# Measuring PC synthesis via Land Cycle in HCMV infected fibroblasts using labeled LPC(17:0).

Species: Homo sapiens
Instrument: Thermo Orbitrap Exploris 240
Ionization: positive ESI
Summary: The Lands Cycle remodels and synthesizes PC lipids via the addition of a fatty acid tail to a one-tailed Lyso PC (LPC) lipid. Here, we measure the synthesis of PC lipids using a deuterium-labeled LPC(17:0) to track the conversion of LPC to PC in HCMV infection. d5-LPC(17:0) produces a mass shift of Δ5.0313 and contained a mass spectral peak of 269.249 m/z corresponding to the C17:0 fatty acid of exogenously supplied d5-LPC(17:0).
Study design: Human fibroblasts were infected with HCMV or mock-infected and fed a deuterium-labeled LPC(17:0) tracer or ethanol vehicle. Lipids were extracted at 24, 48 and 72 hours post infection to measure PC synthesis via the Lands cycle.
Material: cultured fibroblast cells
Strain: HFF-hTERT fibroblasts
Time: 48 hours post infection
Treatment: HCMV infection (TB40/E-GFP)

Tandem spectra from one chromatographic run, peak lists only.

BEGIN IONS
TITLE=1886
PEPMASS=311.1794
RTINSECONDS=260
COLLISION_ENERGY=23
263.0688 100
297.1974 93
294.1365 93
90.9299 92
228.9686 91
62.8876 89
303.1379 89
END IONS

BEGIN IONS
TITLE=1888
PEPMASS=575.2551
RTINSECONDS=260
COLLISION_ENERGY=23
533.2271 100
435.2503 41
164.0083 28
487.2224 13
79.9642 13
258.0377 10
413.2688 10
292.7863 10
526.2527 9
109.9188 9
191.2141 9
END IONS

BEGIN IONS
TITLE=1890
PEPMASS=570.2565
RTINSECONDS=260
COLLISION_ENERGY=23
570.2560 100
184.0733 61
509.2016 6
371.2262 4
89.0598 3
133.0863 3
228.9718 3
167.9798 2
461.6936 2
424.7057 2
382.3016 2
216.1841 2
216.8156 2
552.1545 2
END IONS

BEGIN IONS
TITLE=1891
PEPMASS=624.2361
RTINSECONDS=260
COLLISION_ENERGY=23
184.0736 100
388.9161 45
228.9674 43
393.0657 39
79.0477 38
409.3616 37
75.8911 35
215.1422 35
104.0854 33
81.9478 33
END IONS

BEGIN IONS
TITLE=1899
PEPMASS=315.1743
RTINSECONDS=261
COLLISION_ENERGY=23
202.0894 100
228.9599 63
END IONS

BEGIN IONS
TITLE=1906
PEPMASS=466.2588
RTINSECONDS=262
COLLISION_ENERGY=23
224.8295 100
403.8589 82
234.2308 81
359.2071 80
80.9032 76
447.9651 75
312.3015 74
64.0930 74
314.3059 73
61.9974 71
END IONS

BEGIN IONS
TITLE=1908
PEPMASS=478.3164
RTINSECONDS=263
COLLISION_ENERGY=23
202.0894 100
228.9700 63
457.1582 58
243.9492 58
102.8971 57
74.8733 56
178.9998 53
248.9685 53
END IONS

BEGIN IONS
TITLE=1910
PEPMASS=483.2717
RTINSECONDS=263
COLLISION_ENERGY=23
483.2717 100
401.7407 3
286.1956 3
273.7175 3
58.9863 3
153.1003 3
59.0251 2
END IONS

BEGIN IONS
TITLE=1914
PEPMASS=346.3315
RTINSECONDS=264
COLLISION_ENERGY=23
346.3311 100
298.3102 1
END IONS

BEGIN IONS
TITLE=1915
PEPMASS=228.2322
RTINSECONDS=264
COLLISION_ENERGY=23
228.2320 100
151.0677 1
END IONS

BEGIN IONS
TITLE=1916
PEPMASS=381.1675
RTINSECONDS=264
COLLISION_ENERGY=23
381.1671 100
202.0660 5
132.8504 3
376.0329 3
56.0463 3
END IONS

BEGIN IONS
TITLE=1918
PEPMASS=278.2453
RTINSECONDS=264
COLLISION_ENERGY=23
202.0776 100
278.2455 82
203.0822 16
64.0716 12
213.8990 12
57.0052 12
END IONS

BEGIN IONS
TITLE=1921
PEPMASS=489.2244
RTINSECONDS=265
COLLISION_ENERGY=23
489.2254 100
78.0236 3
127.1101 2
88.9782 2
122.9193 2
115.0378 2
END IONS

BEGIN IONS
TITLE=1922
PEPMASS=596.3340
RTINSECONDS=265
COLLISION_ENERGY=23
184.0734 100
596.3371 9
88.0339 4
304.9320 4
114.9630 4
173.9287 4
262.9477 4
292.2792 3
END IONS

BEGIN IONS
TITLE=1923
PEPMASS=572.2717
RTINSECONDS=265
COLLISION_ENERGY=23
184.0733 100
572.2721 46
89.0598 3
133.0861 3
167.9801 2
END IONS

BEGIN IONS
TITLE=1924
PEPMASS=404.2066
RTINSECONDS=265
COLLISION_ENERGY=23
202.0780 100
203.0816 29
318.0246 14
79.0678 14
285.1245 13
85.8777 13
85.1079 13
END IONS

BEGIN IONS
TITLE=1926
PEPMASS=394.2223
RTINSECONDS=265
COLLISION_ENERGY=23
105.9032 100
54.0751 95
79.0897 84
END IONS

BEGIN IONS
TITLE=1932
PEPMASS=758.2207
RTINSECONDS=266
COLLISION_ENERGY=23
299.0619 100
503.1074 64
429.0893 61
355.0701 53
415.0363 48
359.0285 39
281.0505 35
221.0850 18
341.0184 13
239.0949 11
149.0455 10
299.0819 8
758.2175 7
475.0058 7
295.1034 6
80.9480 6
572.7507 6
748.0977 6
520.5320 5
364.3372 5
225.0429 5
292.8532 5
END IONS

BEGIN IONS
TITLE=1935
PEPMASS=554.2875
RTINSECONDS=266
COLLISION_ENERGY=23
413.2684 100
228.9669 21
182.8982 16
161.8448 14
209.8069 13
136.0331 13
355.2303 12
269.0790 12
END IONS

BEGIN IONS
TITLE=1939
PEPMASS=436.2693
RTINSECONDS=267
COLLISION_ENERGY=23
228.9674 100
306.1104 77
100.1071 75
END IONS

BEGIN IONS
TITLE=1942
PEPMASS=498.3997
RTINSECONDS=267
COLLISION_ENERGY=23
184.0736 100
186.0772 36
253.2536 30
185.0784 29
269.1744 28
110.8456 27
271.2278 26
383.3893 26
54.0004 25
115.8920 25
END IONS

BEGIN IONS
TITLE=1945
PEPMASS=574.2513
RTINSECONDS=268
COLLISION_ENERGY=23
574.2504 100
528.2453 14
184.0736 12
463.2210 7
228.9712 5
228.9586 3
506.2637 3
168.1815 2
462.1571 2
268.1614 2
456.8011 2
337.2876 2
502.8375 2
534.9985 2
184.0826 2
213.2044 2
83.0681 2
END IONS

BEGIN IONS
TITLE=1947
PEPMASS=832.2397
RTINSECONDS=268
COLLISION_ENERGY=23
355.0698 100
299.0622 31
202.0892 16
239.0954 15
429.0872 13
281.0513 13
221.0849 10
717.7419 8
370.7304 8
358.9470 8
112.9503 7
196.9052 7
END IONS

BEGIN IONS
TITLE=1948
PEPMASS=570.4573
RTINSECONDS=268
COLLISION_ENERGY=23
184.0733 100
133.0862 10
371.2283 8
552.3403 4
104.1070 4
542.9157 4
END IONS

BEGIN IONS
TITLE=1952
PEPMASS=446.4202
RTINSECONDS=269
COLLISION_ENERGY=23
446.4202 100
52.9570 2
333.7865 1
141.9791 1
120.9065 1
58.9965 1
END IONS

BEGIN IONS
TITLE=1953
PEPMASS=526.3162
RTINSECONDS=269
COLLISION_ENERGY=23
483.2480 100
385.2720 53
164.0081 43
327.2020 38
228.9730 13
363.2882 11
75.8756 11
179.9132 11
133.0862 11
120.9658 10
68.0978 9
END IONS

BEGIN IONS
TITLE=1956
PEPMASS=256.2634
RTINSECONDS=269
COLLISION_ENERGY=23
256.2630 100
END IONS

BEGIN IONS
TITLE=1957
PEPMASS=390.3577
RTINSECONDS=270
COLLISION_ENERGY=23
390.3580 100
69.9112 2
321.7579 2
73.0808 2
301.7884 2
57.0334 2
349.6714 2
92.9940 2
101.9705 2
103.0388 2
66.9115 2
232.2522 2
98.0462 2
56.0594 2
END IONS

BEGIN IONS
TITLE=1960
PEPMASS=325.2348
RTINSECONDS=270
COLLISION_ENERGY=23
325.2348 100
202.0658 5
202.0894 4
137.1456 2
66.0817 2
231.8974 2
END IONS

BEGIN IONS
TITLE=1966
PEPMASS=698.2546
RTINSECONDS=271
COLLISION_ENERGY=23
184.0737 100
576.0986 67
290.0591 66
221.7429 58
107.1008 55
85.1177 53
123.0380 50
END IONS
